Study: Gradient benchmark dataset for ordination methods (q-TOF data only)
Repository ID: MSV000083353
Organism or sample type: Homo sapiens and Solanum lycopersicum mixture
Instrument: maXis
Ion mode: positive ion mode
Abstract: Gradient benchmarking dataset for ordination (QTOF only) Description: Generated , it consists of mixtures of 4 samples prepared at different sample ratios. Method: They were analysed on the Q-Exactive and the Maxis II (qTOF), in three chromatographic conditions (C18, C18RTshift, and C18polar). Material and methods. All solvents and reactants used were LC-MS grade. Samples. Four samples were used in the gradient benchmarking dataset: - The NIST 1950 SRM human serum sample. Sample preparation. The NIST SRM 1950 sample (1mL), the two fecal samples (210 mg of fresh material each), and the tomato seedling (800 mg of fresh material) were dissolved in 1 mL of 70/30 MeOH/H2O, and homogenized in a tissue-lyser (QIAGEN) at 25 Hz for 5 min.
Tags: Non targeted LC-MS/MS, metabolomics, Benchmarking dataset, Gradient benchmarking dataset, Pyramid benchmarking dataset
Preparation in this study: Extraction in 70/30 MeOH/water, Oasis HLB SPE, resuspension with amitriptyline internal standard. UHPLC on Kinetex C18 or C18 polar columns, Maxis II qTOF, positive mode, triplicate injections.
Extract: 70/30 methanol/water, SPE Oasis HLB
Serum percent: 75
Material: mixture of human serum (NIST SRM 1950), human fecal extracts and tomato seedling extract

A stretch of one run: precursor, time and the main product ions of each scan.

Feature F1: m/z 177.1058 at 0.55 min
80.046 34
92.056 5
98.014 5
98.057 57
117.053 10
118.066 6
120.083 18
130.063 7
132.045 6
136.050 7
146.060 22
148.074 11
149.071 8
159.061 6
160.081 8
177.103 100

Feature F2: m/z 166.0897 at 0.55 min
91.046 3
93.068 3
102.044 5
103.054 100
104.058 9
107.048 5
118.062 2
119.071 3
120.080 67
121.083 11

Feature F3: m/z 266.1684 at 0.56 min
86.097 6
107.050 9
112.110 21
119.080 6
120.080 11
122.070 14
123.043 100
123.074 12
124.049 13
129.135 5
130.064 9
131.063 6
133.070 6
135.043 8
136.061 21
136.093 5
137.061 8
137.097 5
144.045 7
145.027 21
145.064 36
147.041 5
149.061 8
154.124 7
163.038 17
165.056 17
176.093 8
177.053 16
178.086 10
181.069 5
190.088 13
202.099 7
212.986 6
220.117 5
222.110 37
225.125 5

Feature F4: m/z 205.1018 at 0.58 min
91.053 13
103.056 3
105.069 2
115.052 23
116.057 6
117.055 11
117.067 10
118.064 100
119.067 12
130.063 20
132.047 2
132.080 26
133.083 3
142.063 29
143.072 54
144.077 34
145.083 5
146.059 53
147.061 5
155.059 5
159.091 11
160.074 4
170.061 15
188.070 8

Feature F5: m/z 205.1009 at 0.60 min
91.053 14
115.053 20
116.058 5
117.035 2
117.059 19
118.031 3
118.063 100
119.066 7
130.064 25
131.063 3
132.080 32
133.084 7
142.065 28
143.072 49
144.041 3
144.079 38
145.083 4
146.059 64
147.062 6
155.058 6
159.090 9
160.075 4
170.059 22
188.070 8

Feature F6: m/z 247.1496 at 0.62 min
91.055 3
115.051 3
117.059 3
118.064 50
119.067 8
142.064 10
143.072 19
144.080 32
145.085 3
146.060 100
147.064 11
160.078 2
170.060 17
188.071 26
189.073 4

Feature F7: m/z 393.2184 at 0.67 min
86.098 76
111.089 63
149.022 67
196.012 60
210.969 80
216.064 67
223.066 100
290.017 63
327.169 82
347.185 59

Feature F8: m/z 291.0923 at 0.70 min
103.053 6
105.036 12
123.043 73
124.117 6
133.020 5
137.026 7
139.038 100
140.043 5
143.052 7
147.044 17
148.047 11
151.039 17
153.055 6
157.080 9
161.059 10
163.037 12
165.051 5
177.055 11
179.072 14
189.053 8
202.110 7
204.101 10
207.072 15
209.065 7

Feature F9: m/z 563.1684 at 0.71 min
107.048 45
119.049 33
123.042 27
124.046 12
139.038 48
145.063 18
147.044 100
148.045 24
151.037 24
167.034 38
171.043 20
179.033 15
187.077 12
189.053 49
191.035 15
213.056 12
227.068 15
231.065 68
233.050 11
243.068 19
245.041 14
245.083 37
246.088 16
255.063 53
256.064 15
257.041 27
267.065 21
273.074 47
274.073 16
275.057 37
285.075 20
287.054 83
288.050 13
291.090 22
299.055 17
409.092 35

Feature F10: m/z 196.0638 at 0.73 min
107.048 6
108.044 37
109.034 4
110.069 36
111.079 3
112.059 3
123.041 19
135.045 4
136.041 23
137.040 3
138.065 100
139.066 4
154.072 5
160.903 3
174.965 4
178.053 10
186.966 2

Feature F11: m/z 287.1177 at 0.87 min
82.063 5
91.053 4
93.069 3
105.032 29
120.080 3
122.094 4
124.111 2
132.080 5
140.069 2
145.077 3
150.091 19
168.102 100
172.090 14
173.075 2
173.107 8
174.112 2
198.067 2
198.103 4
200.081 7
216.081 4
243.089 10
244.103 2
272.122 8

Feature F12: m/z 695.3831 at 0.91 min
165.056 6
221.125 12
222.111 100
223.107 8
293.185 36
294.186 7
367.151 6
375.152 5
468.458 5
474.252 6
513.305 6
540.007 9
582.016 6
602.016 5
622.031 12
623.022 5

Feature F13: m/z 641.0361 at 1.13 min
219.146 10
222.110 36
291.190 5
293.188 20
353.958 6
393.977 9
439.266 6
513.273 5
518.006 15
538.004 8
540.009 6
561.996 6
582.028 18
583.013 5
601.957 12
602.028 100
603.023 24
617.940 5
621.340 5
622.021 9
637.955 13
639.335 7

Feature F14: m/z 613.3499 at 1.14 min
332.219 5
613.343 100

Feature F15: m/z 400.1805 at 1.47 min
113.969 4
115.956 11
117.963 6
133.968 54
151.981 10
156.983 4
176.981 5
184.976 4
204.968 6
221.106 100
222.071 5
222.111 13
227.931 5
227.984 4
247.116 15
247.149 5
247.895 5
247.929 5
248.993 4
267.940 6
269.073 6
271.933 5
284.975 4
290.919 5
298.980 5
309.956 4
311.934 4
321.205 4
331.949 8
333.909 6
339.217 7
352.203 16
353.941 4
373.964 14
393.953 6
395.963 8

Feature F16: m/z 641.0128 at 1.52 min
125.991 5
288.932 4
332.668 4
337.212 5
393.966 9
518.000 12
519.994 6
538.012 6
562.004 15
582.013 12
583.014 6
601.937 8
602.027 100
603.022 14
604.032 5
617.970 5
619.978 6
637.939 5
637.973 11

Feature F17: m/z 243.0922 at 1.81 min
81.869 2
91.056 3
103.055 3
104.052 3
116.048 2
118.065 5
130.049 2
130.067 8
145.077 17
157.060 5
170.069 17
171.078 5
172.087 100
173.089 12
182.069 3
190.100 2
198.066 48
199.072 6
200.082 13
201.086 4
216.076 71
217.081 11

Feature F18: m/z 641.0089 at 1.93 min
310.992 4
373.963 10
413.993 4
455.977 5
456.976 4
518.007 14
538.013 6
540.008 4
542.005 5
562.030 6
582.016 10
602.021 100
603.004 4
603.038 12
619.953 8
622.034 5
637.968 13

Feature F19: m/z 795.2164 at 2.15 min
110.070 38
115.089 5
155.076 5
209.104 5
235.117 6
238.156 5
263.138 100
264.141 12
283.136 7
301.124 5
310.144 13
311.137 14
322.146 8
324.132 5
350.147 10
352.113 5
372.167 6
381.211 5
382.170 5
400.166 5
415.211 5
421.180 5
443.201 8
464.220 10
492.223 11
577.278 5
577.774 4
602.013 5
655.286 8
682.325 5
705.344 4
711.930 8
713.919 5
729.930 12
731.941 10
792.339 6

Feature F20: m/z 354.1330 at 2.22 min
162.037 5
209.030 4
210.038 94
211.036 24
212.031 6
221.043 5
221.070 6
221.109 52
222.111 11
227.059 6
247.120 17
253.081 100
254.084 26
255.079 10
279.094 20
280.100 7
354.130 45

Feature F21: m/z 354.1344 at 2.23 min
183.025 2
207.090 2
209.026 6
210.037 100
211.038 19
212.037 3
219.087 3
221.108 50
222.112 10
227.061 2
247.122 9
248.127 2
253.079 77
254.085 12
255.079 5
279.095 22
280.099 6

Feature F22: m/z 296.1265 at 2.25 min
95.054 4
107.086 4
207.984 4
209.032 21
210.038 100
211.032 23
221.108 19
222.112 8
227.058 4
228.053 4
247.125 8
250.941 4
253.082 29
254.086 5
255.073 4
279.093 8
296.122 26

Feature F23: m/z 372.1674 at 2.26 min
133.074 7
148.050 61
148.087 17
149.050 5
149.090 3
176.082 100
177.081 3
210.918 3
243.944 3
245.935 6
246.927 3
247.935 15
259.936 4
268.930 3
288.950 3
296.942 3
309.953 3
310.945 3
311.953 3
313.020 4
314.945 3
331.951 6
351.961 4
355.950 8

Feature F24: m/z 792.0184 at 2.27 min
110.071 49
120.080 8
143.083 8
155.077 5
185.099 7
209.103 7
213.088 8
235.118 8
262.137 6
263.141 100
264.140 14
265.143 7
280.143 9
283.130 6
301.131 10
310.132 8
311.141 7
372.155 6
382.181 10
421.181 6
444.217 6
464.227 6
470.223 6
492.222 8
527.757 7
577.280 6
586.219 5
602.030 8
621.288 7
634.287 6
655.275 8
706.342 6
709.933 6
711.930 11
729.945 22
747.964 6

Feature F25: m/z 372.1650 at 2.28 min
133.078 2
148.050 48
148.086 14
149.053 3
176.082 100
177.084 9
209.083 3
247.935 2

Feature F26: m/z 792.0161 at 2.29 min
110.071 49
111.072 7
155.082 10
209.105 4
213.087 10
235.119 5
263.138 100
264.141 15
273.139 7
280.145 4
283.138 10
310.140 18
311.134 19
312.138 4
322.151 5
350.144 8
372.165 5
382.186 6
400.203 8
415.209 6
421.182 6
421.702 6
443.207 10
464.218 14
465.217 5
492.219 8
493.227 5
527.744 15
528.249 10
577.272 8
577.775 6
615.797 6
634.299 6
655.279 9
705.342 5
764.357 4

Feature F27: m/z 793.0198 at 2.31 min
110.069 55
111.073 6
115.086 5
120.078 5
155.078 10
213.086 13
263.137 100
264.139 14
273.134 6
280.135 8
283.138 7
310.138 17
311.141 12
350.145 9
352.120 7
372.169 12
415.203 5
421.183 7
421.701 5
443.200 6
464.212 7
492.228 9
527.748 15
528.243 9
577.281 20
577.789 10
580.269 5
615.792 9
616.284 5
634.302 5
655.286 9
695.296 5
705.331 7
729.935 7
764.353 5
771.087 5

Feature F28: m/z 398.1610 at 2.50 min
84.081 3
113.964 5
115.959 13
126.097 2
133.970 15
146.085 5
151.980 3
156.104 3
172.098 7
182.967 3
204.969 3
210.035 11
211.041 4
221.109 40
222.106 5
247.124 5
247.944 4
248.126 5
253.079 100
254.084 20
255.077 8
268.984 2
269.944 3
279.095 33
280.106 4
295.968 3
309.954 2
331.952 3
336.159 3
337.190 5
339.220 4
351.965 3
353.962 3
373.970 3
375.027 3
394.967 3

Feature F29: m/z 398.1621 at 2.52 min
133.968 3
172.097 7
210.038 19
211.039 2
221.107 35
222.111 4
247.121 9
248.123 2
253.079 100
254.084 14
255.077 4
279.095 29
280.097 4

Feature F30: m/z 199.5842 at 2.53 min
81.028 13
89.939 16
113.106 39
131.972 10
139.053 82
158.012 9
159.026 19
164.047 16
165.073 15
166.061 16
169.071 10
178.062 43
180.085 12
183.028 100
184.018 14
185.025 9
187.018 12
196.075 48

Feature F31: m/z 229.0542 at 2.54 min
115.055 2
117.067 2
127.054 5
128.062 44
129.068 20
130.069 2
131.049 17
139.054 18
140.058 5
144.054 2
145.065 7
155.058 7
156.059 3
157.064 100
158.067 18
167.049 2
168.056 8
173.058 7
183.050 3
184.052 11
185.059 36
186.065 3
195.053 3
200.048 5

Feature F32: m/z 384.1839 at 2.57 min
138.070 2
158.117 6
210.037 16
211.036 6
221.107 36
222.108 4
228.040 3
232.964 3
247.121 7
248.122 4
253.082 100
254.081 21
255.078 3
279.096 29
280.102 5

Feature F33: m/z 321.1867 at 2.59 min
84.085 5
108.080 87
109.085 13
122.096 6
126.089 11
127.100 5
134.097 7
136.075 71
137.079 16
138.078 5
150.090 100
151.095 6
168.100 39
169.098 5
178.089 13
181.083 6
186.126 5
187.102 5
196.096 13
213.108 5
233.138 7
233.167 10
234.175 6
261.137 8
261.171 5

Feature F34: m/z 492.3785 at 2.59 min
109.103 2
128.070 15
129.075 2
281.226 2
299.238 5
474.354 100
475.356 28
476.359 7

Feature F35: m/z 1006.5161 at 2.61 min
86.093 14
110.068 25
143.116 14
155.081 26
235.119 19
252.131 8
263.139 100
264.141 24
310.147 14
367.237 47
368.236 13
381.207 7
382.214 7
395.228 42
396.237 15
400.194 15
409.221 14
410.214 7
418.212 13
464.218 23
492.253 8
492.280 7
535.296 8
549.279 8
549.308 8
563.281 20
564.289 8
655.279 8
677.826 8
678.333 7
731.838 7
732.339 9
792.333 15
808.898 12
809.384 17
875.451 10

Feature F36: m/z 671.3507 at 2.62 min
86.093 15
110.071 47
120.077 8
127.085 23
136.079 7
143.116 19
155.079 29
180.108 8
197.133 8
213.087 23
222.110 7
225.124 21
235.118 12
252.137 10
263.139 100
264.148 16
282.138 8
310.141 16
349.167 8
353.190 6
367.159 11
367.237 16
381.207 10
382.184 16
382.211 15
400.198 9
421.185 9
467.246 6
492.216 11
519.990 8
527.739 10
540.004 15
563.262 7
602.031 20
623.026 7
655.263 7

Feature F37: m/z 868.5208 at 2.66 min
114.082 25
129.048 40
143.086 33
157.101 36
253.162 27
253.193 100
255.090 36
271.203 41
414.340 24
622.038 21
645.016 27
850.494 58
851.491 38
866.489 93

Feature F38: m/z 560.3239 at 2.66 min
133.084 7
144.079 7
177.113 16
181.040 6
199.023 6
277.094 9
375.204 9
557.312 6
557.813 7
558.360 8
560.316 100

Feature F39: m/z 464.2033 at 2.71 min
84.082 4
137.059 21
149.002 3
151.098 4
161.057 4
175.031 3
201.057 5
201.996 4
203.068 100
204.071 11
245.085 3
256.065 3
288.159 96
289.167 28
297.120 3

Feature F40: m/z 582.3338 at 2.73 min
101.072 15
133.085 52
177.113 100
221.137 55
222.143 24
243.117 14
265.158 16
283.171 21
298.946 14
391.190 21
525.302 16
558.022 36
569.312 16
579.805 24
